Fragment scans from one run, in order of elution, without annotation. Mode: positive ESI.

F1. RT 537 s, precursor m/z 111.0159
Top, 50-100%: 97.0073 | High, 15-50%: 111.0193 100.9510

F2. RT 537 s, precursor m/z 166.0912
Top, 50-100%: 148.0844 125.0772 124.0892

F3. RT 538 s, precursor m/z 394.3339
Top, 50-100%: 322.2498 | High, 15-50%: 324.2674 323.2653 236.1496 | Mid, 4-15%: 392.2325 392.1929 386.2262 355.2520 329.2389 322.3240 313.1970 224.0844 207.0983

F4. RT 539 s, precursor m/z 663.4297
Top, 50-100%: 551.3365 496.2626 495.2633 439.1996 | High, 15-50%: 608.3997 607.4025 597.3878 552.3276 440.2025 383.1400 327.0805 257.9481 186.0719 117.0898

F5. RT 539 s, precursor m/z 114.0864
Top, 50-100%: 114.0903 | High, 15-50%: 114.0665

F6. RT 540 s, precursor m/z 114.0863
Top, 50-100%: 114.0908 | High, 15-50%: 114.1177 | Mid, 4-15%: 113.0682

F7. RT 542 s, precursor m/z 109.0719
Top, 50-100%: 109.0756 | Mid, 4-15%: 91.0507 83.0597

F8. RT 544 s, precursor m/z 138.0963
Top, 50-100%: 138.0982 | High, 15-50%: 80.9444 | Mid, 4-15%: 120.1993

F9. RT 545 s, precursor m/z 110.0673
Top, 50-100%: 110.0697 | High, 15-50%: 93.0455 88.0036 | Low, 0-4%: 90.1227

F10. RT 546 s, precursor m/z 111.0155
Top, 50-100%: 100.1023 100.0788

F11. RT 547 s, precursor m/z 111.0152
Top, 50-100%: 108.9426

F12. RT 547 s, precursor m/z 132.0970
Top, 50-100%: 118.5257 111.0223 110.5091 108.5171 99.5113 | High, 15-50%: 107.1394 | Mid, 4-15%: 123.1941 113.4961 87.4176

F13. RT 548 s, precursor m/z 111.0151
Top, 50-100%: 109.0175 98.0085

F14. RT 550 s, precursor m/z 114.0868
Top, 50-100%: 114.0903 | High, 15-50%: 114.0669

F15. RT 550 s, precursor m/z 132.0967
Top, 50-100%: 132.0989 | High, 15-50%: 115.9761 86.0956 | Mid, 4-15%: 117.9600 101.0100 | Low, 0-4%: 122.8664

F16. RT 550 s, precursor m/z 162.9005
Top, 50-100%: 163.0950 | Mid, 4-15%: 162.1006

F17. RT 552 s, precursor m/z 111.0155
Top, 50-100%: 108.5157 | High, 15-50%: 90.5004

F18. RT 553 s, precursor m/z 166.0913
Top, 50-100%: 150.0557 125.0819 124.0849 | High, 15-50%: 126.0657 125.1067 125.0678

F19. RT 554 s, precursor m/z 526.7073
Top, 50-100%: 208.9111 190.9021 | High, 15-50%: 525.0991 361.0755 358.9812 340.9769 284.8092 267.2673 209.9195 200.8243 192.8953 191.8957 191.0495 80.9478

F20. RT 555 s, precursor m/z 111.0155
Top, 50-100%: 109.0170

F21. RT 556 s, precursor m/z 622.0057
Top, 50-100%: 540.0233 494.0214 493.9924 464.8098 374.0151 333.9586 331.9442 310.3030 307.9914 300.8266 265.9589 252.9707 211.0578 144.0772

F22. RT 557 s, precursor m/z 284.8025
Top, 50-100%: 283.1251 261.9004 251.1997 243.8839 202.8551 | High, 15-50%: 263.8864 259.8949 258.8748 243.9353 220.8665 174.8619 170.0267 162.9060

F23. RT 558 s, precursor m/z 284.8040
Top, 50-100%: 261.8958 | High, 15-50%: 283.2791 283.1858 279.9051 263.8812 251.9105 247.0522 222.8722 217.8781 195.8709 192.8768 | Mid, 4-15%: 283.2206 216.9173

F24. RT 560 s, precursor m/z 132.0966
Top, 50-100%: 117.5194 99.5151 86.0939

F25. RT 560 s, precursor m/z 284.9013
Top, 50-100%: 251.9167 233.9058 158.0717 | High, 15-50%: 280.9075 264.9879 261.8990 230.8954 226.0975 192.8674 174.0495 90.9679 | Mid, 4-15%: 230.2858

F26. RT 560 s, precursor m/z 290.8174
Top, 50-100%: 80.9478 | High, 15-50%: 289.1290 200.9616 194.1720 124.0848

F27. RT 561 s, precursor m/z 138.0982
Top, 50-100%: 122.0728 121.0764 80.9458 | High, 15-50%: 97.0746

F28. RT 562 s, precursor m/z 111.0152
Top, 50-100%: 108.5163 | High, 15-50%: 102.4279 | Mid, 4-15%: 99.5137

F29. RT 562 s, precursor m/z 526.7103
Top, 50-100%: 190.9034 | High, 15-50%: 370.2846 365.0025 256.9583 231.0937 217.9244 208.9158 190.9484 188.9091 | Mid, 4-15%: 479.9902 474.9748 242.8458 208.8904 200.8613

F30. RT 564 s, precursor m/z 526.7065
Top, 50-100%: 190.8988 | High, 15-50%: 208.9402 208.9118 191.9205 190.9393 | Mid, 4-15%: 523.7781 511.0005 509.3963 481.9770 422.7833 359.8055 336.0890 298.8118 243.1119

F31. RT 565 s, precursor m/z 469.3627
Top, 50-100%: 467.8345 467.3665 454.3426 353.0480 299.0854 287.1738 250.9679 107.9633 | High, 15-50%: 284.8217 265.1093 239.1348

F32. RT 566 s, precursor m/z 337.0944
Top, 50-100%: 321.1265 319.9432 190.8893 174.1034 80.9489 | High, 15-50%: 96.8639

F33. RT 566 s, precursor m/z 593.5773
Top, 50-100%: 310.3101 | High, 15-50%: 554.4049 426.8044 370.8096 338.3412 327.3401 318.9789 311.3245 309.3249 242.8497 | Mid, 4-15%: 573.0592 425.1451 354.9766 184.8837

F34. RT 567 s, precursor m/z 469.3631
Top, 50-100%: 449.3066 405.8387 334.0689 300.9583 285.8115 189.0208 132.9876 | High, 15-50%: 467.3741 452.9922 405.9613 125.9780 | Mid, 4-15%: 461.1878 333.1892

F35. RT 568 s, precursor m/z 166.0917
Top, 50-100%: 166.0947 | High, 15-50%: 149.0855 126.0887 125.0784 83.0558 | Low, 0-4%: 120.0807

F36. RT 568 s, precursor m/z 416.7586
Top, 50-100%: 80.9462 | High, 15-50%: 401.7713 348.9229 315.1392 250.9233 249.8565 246.9343 244.1581 226.1238 221.0882 208.8890 190.9012 180.8676 149.0202

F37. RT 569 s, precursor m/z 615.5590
Top, 50-100%: 613.5184 613.3369 600.9681 598.4532 446.8463 389.2114 361.8972 257.9565 233.1721 231.1572 222.1193 190.8991 117.0842 107.0829

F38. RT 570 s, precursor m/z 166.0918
Top, 50-100%: 124.0861 | High, 15-50%: 122.0688 80.9456 | Mid, 4-15%: 160.8155

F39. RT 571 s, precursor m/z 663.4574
Top, 50-100%: 661.7717 616.9980 527.8321 498.3768 497.3838 494.9117 296.9049 284.8163 206.8922 206.0878 | High, 15-50%: 602.5338 566.9818 499.4035 495.8676

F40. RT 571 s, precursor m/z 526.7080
Top, 50-100%: 190.9044 | High, 15-50%: 511.0097 506.0375 487.8127 485.3678 384.8927 380.0040 323.1160 281.1979 254.8521 195.1803 193.0134 142.9323 80.9487

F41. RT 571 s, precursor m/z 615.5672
Top, 50-100%: 560.2614 444.9677 421.3357 419.1209 382.9618 355.1263 347.1754 312.8431 307.1963 306.8208 289.1300 263.9430 217.0871 | High, 15-50%: 502.7728

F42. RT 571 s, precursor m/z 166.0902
Top, 50-100%: 124.0869 | High, 15-50%: 137.1050 126.0748 125.0810 | Mid, 4-15%: 118.1593 110.0700

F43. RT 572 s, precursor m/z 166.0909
Top, 50-100%: 125.0810 124.0882 | High, 15-50%: 126.1001 121.0733 | Mid, 4-15%: 153.1607

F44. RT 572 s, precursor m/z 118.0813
Top, 50-100%: 82.0600

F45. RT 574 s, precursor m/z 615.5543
Top, 50-100%: 569.3917 408.1994 331.8452 313.1632 309.1288 230.0338 190.8992 | High, 15-50%: 572.0097 568.7148 559.4991 502.7488 442.0570 286.8995 208.9570

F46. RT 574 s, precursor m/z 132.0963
Top, 50-100%: 130.1585 109.0179 86.0931 | High, 15-50%: 116.9732

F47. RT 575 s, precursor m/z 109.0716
Top, 50-100%: 109.0752 | High, 15-50%: 99.5140

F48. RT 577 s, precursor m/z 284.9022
Top, 50-100%: 283.1552 281.9036 279.8965 269.2460 268.1554 263.8931 261.8913 241.2745 158.9623 155.0606 80.9470 | High, 15-50%: 256.8998 245.2184 216.9192

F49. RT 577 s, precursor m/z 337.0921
Top, 50-100%: 322.3170 190.9002 | High, 15-50%: 335.2523

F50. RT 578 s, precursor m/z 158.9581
Top, 50-100%: 90.9754 | High, 15-50%: 158.9606

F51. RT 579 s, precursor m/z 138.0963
Top, 50-100%: 138.0962 | High, 15-50%: 94.0616 79.0246

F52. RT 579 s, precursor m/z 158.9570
Top, 50-100%: 90.9754

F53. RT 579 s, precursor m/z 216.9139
Top, 50-100%: 215.1220 | High, 15-50%: 80.9423

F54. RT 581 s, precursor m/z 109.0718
Top, 50-100%: 109.0741

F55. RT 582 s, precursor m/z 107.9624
Top, 50-100%: 108.0550

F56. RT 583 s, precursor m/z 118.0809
Top, 50-100%: 118.0850 | Mid, 4-15%: 118.2164

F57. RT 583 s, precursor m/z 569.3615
Top, 50-100%: 566.5616 475.2596 459.8851 435.1683 329.7466 309.3291 271.1152 261.1068 235.9133 190.9052 | High, 15-50%: 457.2648 438.7701 396.9948 310.2889

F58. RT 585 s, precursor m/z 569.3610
Top, 50-100%: 566.6022 537.9948 459.8463 457.2575 401.2608 311.3208 297.1441 263.9958 262.0609 134.0238 | High, 15-50%: 566.9813 549.5576 525.3948 167.2016

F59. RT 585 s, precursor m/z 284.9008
Top, 50-100%: 263.8984 261.8934 216.9216 158.9651 80.9455 | High, 15-50%: 283.2769 283.0993 233.9022 228.8958 220.8781 215.8844 210.8835 181.0471 90.9742

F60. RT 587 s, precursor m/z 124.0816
Top, 50-100%: 109.0848 83.0616

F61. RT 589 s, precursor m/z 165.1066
Top, 50-100%: 124.0860 | High, 15-50%: 149.0804 125.0811

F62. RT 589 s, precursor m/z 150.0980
Top, 50-100%: 132.9472

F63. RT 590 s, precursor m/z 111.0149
Top, 50-100%: 109.0536

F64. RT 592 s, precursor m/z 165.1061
Top, 50-100%: 124.0794 | High, 15-50%: 149.0639

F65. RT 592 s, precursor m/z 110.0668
Top, 50-100%: 105.4246

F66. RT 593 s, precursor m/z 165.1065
Top, 50-100%: 149.0929 148.0913 138.0994 124.0821 123.0866 80.9477

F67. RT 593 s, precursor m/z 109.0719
Top, 50-100%: 109.0758 | High, 15-50%: 99.5153

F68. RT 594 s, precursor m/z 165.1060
Top, 50-100%: 124.0808 | High, 15-50%: 108.0429

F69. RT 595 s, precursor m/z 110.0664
Top, 50-100%: 110.0693 | High, 15-50%: 97.0047

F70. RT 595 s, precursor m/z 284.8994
Top, 50-100%: 80.9471 | High, 15-50%: 283.0540 280.9026 240.9339 238.8813 218.9353 218.8922 216.9215 167.8690 164.1157 90.9727 | Mid, 4-15%: 191.1487 191.1332

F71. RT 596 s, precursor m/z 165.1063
Top, 50-100%: 124.0852 | High, 15-50%: 148.1122 148.0846 147.9278 125.0807 83.0601 | Mid, 4-15%: 123.0827

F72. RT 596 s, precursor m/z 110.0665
Top, 50-100%: 110.0701 | Mid, 4-15%: 99.5108

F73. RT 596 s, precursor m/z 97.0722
Top, 50-100%: 97.0752 | Low, 0-4%: 75.3182

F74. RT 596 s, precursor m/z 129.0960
Top, 50-100%: 129.1028 | Mid, 4-15%: 129.1418

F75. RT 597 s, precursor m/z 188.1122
Top, 50-100%: 165.9886 163.9893 147.9332 120.0792 | High, 15-50%: 171.9083

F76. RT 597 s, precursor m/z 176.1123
Top, 50-100%: 176.1150 | Mid, 4-15%: 174.1080 149.0902 137.0786 136.0791 134.0993 119.0475

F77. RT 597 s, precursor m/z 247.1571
Top, 50-100%: 124.0865 | High, 15-50%: 166.1169 | Mid, 4-15%: 223.9049 206.0971 205.1071 188.8633 174.0991 172.9055 148.0742 125.0871 116.9864

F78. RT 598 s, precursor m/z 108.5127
Top, 50-100%: 98.0132 97.0089 90.9469 | High, 15-50%: 100.0117 97.9516 97.0285 96.9083 96.0082 89.9642 88.9446 88.0050 87.0033 74.9723 | Mid, 4-15%: 92.9445

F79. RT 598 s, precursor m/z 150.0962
Top, 50-100%: 118.9682 116.9700 113.9610 | High, 15-50%: 134.0782 132.9693 131.9712 128.9638 120.9789 118.9050 117.9571 114.9503 98.9624

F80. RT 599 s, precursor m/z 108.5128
Top, 50-100%: 90.9496 87.0046 | High, 15-50%: 100.0132 97.9537 96.0101 95.0092 90.9953 89.9620 88.0021 86.9411 78.0030 | Low, 0-4%: 78.0398

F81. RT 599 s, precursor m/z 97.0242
Top, 50-100%: 87.0011 | Mid, 4-15%: 90.0284 88.9987 76.9312 | Low, 0-4%: 89.8728

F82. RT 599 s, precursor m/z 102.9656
Top, 50-100%: 84.9584 | High, 15-50%: 102.9682 100.0338 97.0281 88.0238 79.0156 | Mid, 4-15%: 100.0036 90.0212

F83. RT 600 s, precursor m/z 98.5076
Top, 50-100%: 96.0087 88.0214 87.0023 | Mid, 4-15%: 90.9470 87.9502 79.0159 78.0002 76.9336 | Low, 0-4%: 82.9973

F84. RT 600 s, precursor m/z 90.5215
Top, 50-100%: 88.0234 79.0154 | High, 15-50%: 80.0331 | Mid, 4-15%: 88.0824 88.0512 86.0133 80.0692

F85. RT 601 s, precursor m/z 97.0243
Top, 50-100%: 87.0033 86.0027 77.9978 | High, 15-50%: 78.9948 | Mid, 4-15%: 85.0548

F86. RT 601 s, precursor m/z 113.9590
Top, 50-100%: 113.9628 | High, 15-50%: 101.5079 83.5160 | Mid, 4-15%: 103.5247 92.7606 90.9436 | Low, 0-4%: 100.2931

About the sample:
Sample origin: Homo sapiens
Mass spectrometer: maXis
Preparation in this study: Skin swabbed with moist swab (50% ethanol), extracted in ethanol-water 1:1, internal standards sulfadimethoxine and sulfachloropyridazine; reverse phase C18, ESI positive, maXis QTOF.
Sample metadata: method: C18 reverse phase, ESI positive, maXis; material: facial skin swab; extract: ethanol-water 1:1; clinical group: healthy
Data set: Shiseido skin samples
